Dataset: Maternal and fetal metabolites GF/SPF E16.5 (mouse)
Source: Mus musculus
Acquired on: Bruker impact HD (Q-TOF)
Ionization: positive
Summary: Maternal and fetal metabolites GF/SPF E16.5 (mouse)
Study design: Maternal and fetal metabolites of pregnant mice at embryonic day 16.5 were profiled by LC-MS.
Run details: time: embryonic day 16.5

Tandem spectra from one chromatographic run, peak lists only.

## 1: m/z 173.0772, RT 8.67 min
(130.0587 | 15)
(130.9425 | 5)
(155.0580 | 7)
(155.9742 | 9)
(173.0788 | 100)

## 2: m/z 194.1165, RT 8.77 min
(80.9462 | 7)
(106.9291 | 11)
(135.0446 | 11)
(153.1372 | 8)
(165.0834 | 5)
(169.9863 | 9)
(194.1194 | 100)

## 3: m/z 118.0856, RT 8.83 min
(76.9321 | 6)
(112.9517 | 13)
(118.0881 | 100)

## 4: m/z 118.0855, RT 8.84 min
(116.9719 | 9)
(117.1018 | 6)
(117.9432 | 5)
(117.9627 | 6)
(118.0852 | 100)
(118.1590 | 3)

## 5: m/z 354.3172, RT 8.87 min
(75.0233 | 13)
(80.9477 | 11)
(85.1010 | 11)
(90.9738 | 19)
(97.0168 | 12)
(131.0880 | 12)
(145.1056 | 9)
(147.0833 | 10)
(161.0973 | 9)
(178.0455 | 9)
(213.1104 | 11)
(227.8517 | 13)
(252.0838 | 10)
(258.2038 | 9)
(272.7945 | 9)
(295.2771 | 13)
(308.0291 | 16)
(313.1917 | 6)
(313.2453 | 30)
(314.7805 | 9)
(323.1630 | 11)
(331.3063 | 31)
(332.3131 | 20)
(333.3040 | 11)
(343.2625 | 10)
(349.3109 | 16)
(350.3105 | 11)
(354.3151 | 100)

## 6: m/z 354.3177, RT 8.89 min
(75.0245 | 13)
(80.9476 | 5)
(117.0712 | 7)
(131.0881 | 5)
(147.0954 | 16)
(149.0958 | 10)
(151.1440 | 6)
(158.9717 | 10)
(168.1278 | 13)
(179.0620 | 9)
(180.8971 | 11)
(221.2265 | 6)
(226.9465 | 16)
(230.1358 | 6)
(244.0807 | 8)
(254.2910 | 6)
(265.0302 | 6)
(293.2081 | 5)
(295.2652 | 7)
(310.8578 | 7)
(312.0936 | 7)
(313.2882 | 12)
(314.2974 | 6)
(331.2993 | 68)
(331.9489 | 6)
(332.3036 | 13)
(349.3198 | 5)
(354.3170 | 100)

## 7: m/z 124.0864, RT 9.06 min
(83.0599 | 1)
(115.9571 | 2)
(124.0860 | 100)

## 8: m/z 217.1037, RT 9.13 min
(90.9783 | 6)
(135.9305 | 5)
(151.9387 | 6)
(174.9619 | 12)
(192.9658 | 5)
(194.9619 | 4)
(206.9956 | 6)
(207.9751 | 9)
(217.1027 | 100)

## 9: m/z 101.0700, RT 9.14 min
(79.0174 | 9)
(88.0229 | 9)
(94.9408 | 6)
(98.0078 | 7)
(99.0050 | 7)
(101.0705 | 100)

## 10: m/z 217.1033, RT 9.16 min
(80.9464 | 4)
(86.0305 | 2)
(133.0860 | 4)
(133.9310 | 10)
(135.9259 | 3)
(139.1138 | 3)
(151.9390 | 4)
(169.9461 | 2)
(174.9487 | 3)
(194.9617 | 4)
(201.0993 | 3)
(211.9302 | 4)
(217.1016 | 100)

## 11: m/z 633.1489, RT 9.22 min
(90.9756 | 5)
(113.0618 | 7)
(219.0446 | 6)
(223.0671 | 9)
(282.0508 | 8)
(284.8040 | 5)
(285.0087 | 7)
(286.0070 | 5)
(287.0080 | 4)
(299.1551 | 6)
(302.8076 | 4)
(337.1142 | 7)
(353.3004 | 5)
(361.2219 | 5)
(371.0768 | 4)
(371.1126 | 5)
(373.1087 | 10)
(375.1095 | 4)
(419.7266 | 5)
(421.0184 | 4)
(463.1401 | 6)
(475.6979 | 4)
(493.7409 | 4)
(516.8070 | 5)
(580.6460 | 5)
(592.9898 | 5)
(604.5534 | 4)
(633.1495 | 100)

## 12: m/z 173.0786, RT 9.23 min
(131.0804 | 12)
(143.9736 | 9)
(151.9355 | 9)
(153.9585 | 12)
(173.0774 | 100)

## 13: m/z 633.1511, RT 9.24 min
(82.9430 | 3)
(86.0854 | 4)
(132.9860 | 3)
(168.0393 | 4)
(183.0410 | 3)
(223.0679 | 5)
(224.0730 | 3)
(225.0400 | 5)
(226.0382 | 4)
(228.0355 | 4)
(245.0083 | 4)
(270.7654 | 5)
(284.8167 | 3)
(289.0063 | 4)
(300.0611 | 5)
(358.8596 | 3)
(362.9363 | 3)
(365.1025 | 3)
(373.1049 | 7)
(392.1255 | 4)
(446.1175 | 3)
(448.1101 | 3)
(490.9792 | 3)
(576.5706 | 4)
(592.7831 | 4)
(593.5635 | 3)
(631.4306 | 4)
(633.1479 | 100)

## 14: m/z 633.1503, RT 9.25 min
(164.9294 | 3)
(223.0594 | 3)
(267.0580 | 4)
(284.8170 | 3)
(301.0516 | 3)
(340.1025 | 3)
(356.0616 | 2)
(357.0284 | 2)
(361.0238 | 3)
(372.1023 | 4)
(373.0709 | 3)
(373.1046 | 5)
(418.6854 | 2)
(457.2119 | 3)
(463.2112 | 3)
(494.0055 | 3)
(523.0198 | 3)
(527.2500 | 3)
(527.7354 | 2)
(539.0500 | 2)
(539.9194 | 3)
(566.9828 | 2)
(578.7109 | 2)
(589.8236 | 2)
(594.8302 | 2)
(615.8217 | 3)
(631.4431 | 4)
(633.1498 | 100)

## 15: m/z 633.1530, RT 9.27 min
(111.1105 | 3)
(117.9590 | 5)
(195.0640 | 6)
(238.9082 | 4)
(273.9179 | 7)
(283.0241 | 7)
(295.1740 | 7)
(297.1021 | 10)
(341.8656 | 4)
(346.7632 | 5)
(355.0754 | 8)
(371.0980 | 11)
(406.1579 | 6)
(435.9467 | 7)
(443.7556 | 5)
(467.0904 | 5)
(502.7567 | 5)
(519.0909 | 4)
(520.6747 | 5)
(532.6556 | 4)
(557.8839 | 4)
(558.9951 | 3)
(572.3912 | 4)
(584.9796 | 6)
(590.0265 | 8)
(593.6018 | 4)
(631.4348 | 7)
(633.1489 | 100)

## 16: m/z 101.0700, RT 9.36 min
(100.5105 | 15)
(101.0695 | 100)

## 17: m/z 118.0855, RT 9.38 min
(104.5175 | 10)
(118.0829 | 100)

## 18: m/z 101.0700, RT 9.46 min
(74.9340 | 4)
(88.0236 | 5)
(89.0059 | 6)
(98.0029 | 4)
(101.0693 | 100)

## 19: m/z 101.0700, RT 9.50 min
(82.9343 | 4)
(88.0023 | 7)
(89.0012 | 14)
(98.0066 | 10)
(101.0702 | 100)

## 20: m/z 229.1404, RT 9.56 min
(82.9431 | 6)
(89.0598 | 6)
(145.9562 | 8)
(160.9118 | 7)
(163.9288 | 9)
(163.9656 | 7)
(164.9634 | 13)
(165.9597 | 9)
(205.9928 | 9)
(211.1314 | 9)
(229.1399 | 100)

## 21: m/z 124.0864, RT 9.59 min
(83.0576 | 2)
(124.0864 | 100)

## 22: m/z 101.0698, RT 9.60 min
(98.0075 | 13)
(101.0703 | 100)

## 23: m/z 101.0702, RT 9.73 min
(98.0078 | 11)
(101.0700 | 100)

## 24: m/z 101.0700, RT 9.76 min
(89.0058 | 5)
(89.7264 | 7)
(91.5069 | 5)
(98.0065 | 6)
(101.0708 | 100)

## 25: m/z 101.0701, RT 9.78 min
(98.0098 | 21)
(101.0710 | 100)

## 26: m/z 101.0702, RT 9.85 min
(88.0014 | 7)
(88.9987 | 6)
(98.0089 | 23)
(101.0706 | 100)

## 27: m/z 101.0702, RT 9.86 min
(89.0031 | 10)
(97.0238 | 8)
(98.0058 | 8)
(101.0686 | 100)

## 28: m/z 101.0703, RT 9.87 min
(79.9953 | 3)
(89.0021 | 8)
(98.0053 | 22)
(101.0704 | 100)

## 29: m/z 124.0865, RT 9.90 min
(84.9412 | 3)
(124.0866 | 100)

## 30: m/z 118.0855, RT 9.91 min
(76.9303 | 4)
(93.9557 | 5)
(118.0844 | 100)

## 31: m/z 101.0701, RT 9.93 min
(80.9968 | 6)
(89.0032 | 7)
(93.0565 | 4)
(98.0064 | 3)
(98.0217 | 8)
(101.0699 | 100)

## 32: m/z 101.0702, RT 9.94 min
(86.0779 | 11)
(89.0070 | 6)
(97.0288 | 8)
(98.0047 | 13)
(101.0708 | 100)

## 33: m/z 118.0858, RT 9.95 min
(114.9560 | 11)
(118.0865 | 100)

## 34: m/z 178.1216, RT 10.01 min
(91.0509 | 9)
(119.0469 | 23)
(134.0597 | 9)
(135.9200 | 4)
(153.9762 | 11)
(158.9601 | 11)
(178.1200 | 100)

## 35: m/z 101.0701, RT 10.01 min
(97.5073 | 6)
(101.0699 | 100)

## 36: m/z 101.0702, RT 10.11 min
(88.9865 | 3)
(89.0026 | 10)
(94.9397 | 3)
(98.0083 | 6)
(101.0704 | 100)

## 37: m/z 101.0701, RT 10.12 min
(98.0072 | 12)
(99.0208 | 4)
(101.0703 | 100)

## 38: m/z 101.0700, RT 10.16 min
(98.0090 | 10)
(101.0697 | 100)

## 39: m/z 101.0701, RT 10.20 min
(76.9311 | 3)
(89.0012 | 4)
(98.0096 | 3)
(101.0693 | 100)

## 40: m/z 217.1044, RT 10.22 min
(80.9464 | 4)
(133.9308 | 4)
(135.9265 | 2)
(151.9426 | 2)
(192.9658 | 3)
(200.0428 | 3)
(217.1032 | 100)

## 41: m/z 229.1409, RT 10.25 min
(119.9743 | 6)
(143.9866 | 5)
(163.9667 | 8)
(190.1217 | 6)
(200.9640 | 6)
(229.1384 | 100)

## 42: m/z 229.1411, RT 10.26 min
(90.9642 | 9)
(121.9709 | 10)
(143.9959 | 13)
(145.9569 | 10)
(146.0335 | 6)
(146.0723 | 12)
(154.0486 | 12)
(163.9590 | 11)
(172.0835 | 4)
(186.9824 | 17)
(211.1754 | 8)
(229.1400 | 100)

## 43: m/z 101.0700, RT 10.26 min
(89.0015 | 5)
(98.0080 | 11)
(99.0058 | 6)
(101.0712 | 100)

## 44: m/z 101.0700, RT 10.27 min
(76.9310 | 4)
(98.0072 | 14)
(99.0056 | 4)
(101.0706 | 100)

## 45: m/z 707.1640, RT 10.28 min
(163.0319 | 7)
(175.1305 | 5)
(184.0740 | 20)
(184.8896 | 5)
(185.8828 | 6)
(216.9207 | 6)
(224.0655 | 6)
(227.1989 | 5)
(288.9265 | 5)
(299.0585 | 6)
(303.7967 | 6)
(341.3017 | 8)
(346.7992 | 8)
(348.0601 | 5)
(369.0694 | 5)
(369.2394 | 7)
(373.1046 | 5)
(393.9516 | 6)
(401.7349 | 5)
(470.6519 | 5)
(547.9599 | 5)
(586.0495 | 7)
(616.5870 | 6)
(648.6529 | 6)
(682.5558 | 8)
(684.7350 | 6)
(705.4897 | 8)
(707.1649 | 100)

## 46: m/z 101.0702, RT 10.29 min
(98.0071 | 11)
(98.9978 | 4)
(101.0697 | 100)

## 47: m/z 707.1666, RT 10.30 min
(184.0748 | 14)
(190.9073 | 5)
(216.9178 | 8)
(244.1405 | 6)
(244.8788 | 5)
(259.8897 | 5)
(261.0475 | 5)
(299.0691 | 6)
(315.0754 | 4)
(346.7827 | 12)
(353.2183 | 5)
(357.0760 | 6)
(358.7625 | 5)
(359.9544 | 5)
(399.2393 | 6)
(446.8203 | 5)
(470.9033 | 6)
(486.6998 | 7)
(578.6736 | 8)
(580.6372 | 5)
(638.6351 | 6)
(660.1454 | 5)
(665.5277 | 7)
(691.3437 | 6)
(703.9805 | 5)
(705.4954 | 6)
(705.5945 | 12)
(707.1688 | 100)

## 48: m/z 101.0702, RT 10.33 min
(76.9301 | 7)
(98.0086 | 26)
(101.0706 | 100)

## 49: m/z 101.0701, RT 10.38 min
(97.0108 | 5)
(98.0068 | 4)
(101.0700 | 100)

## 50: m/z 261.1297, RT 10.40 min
(97.9884 | 6)
(158.0999 | 7)
(201.1138 | 5)
(222.8960 | 12)
(230.8765 | 7)
(239.8822 | 6)
(242.1748 | 12)
(243.8779 | 7)
(261.1287 | 100)

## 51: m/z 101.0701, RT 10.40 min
(91.8728 | 4)
(98.0065 | 16)
(101.0700 | 100)
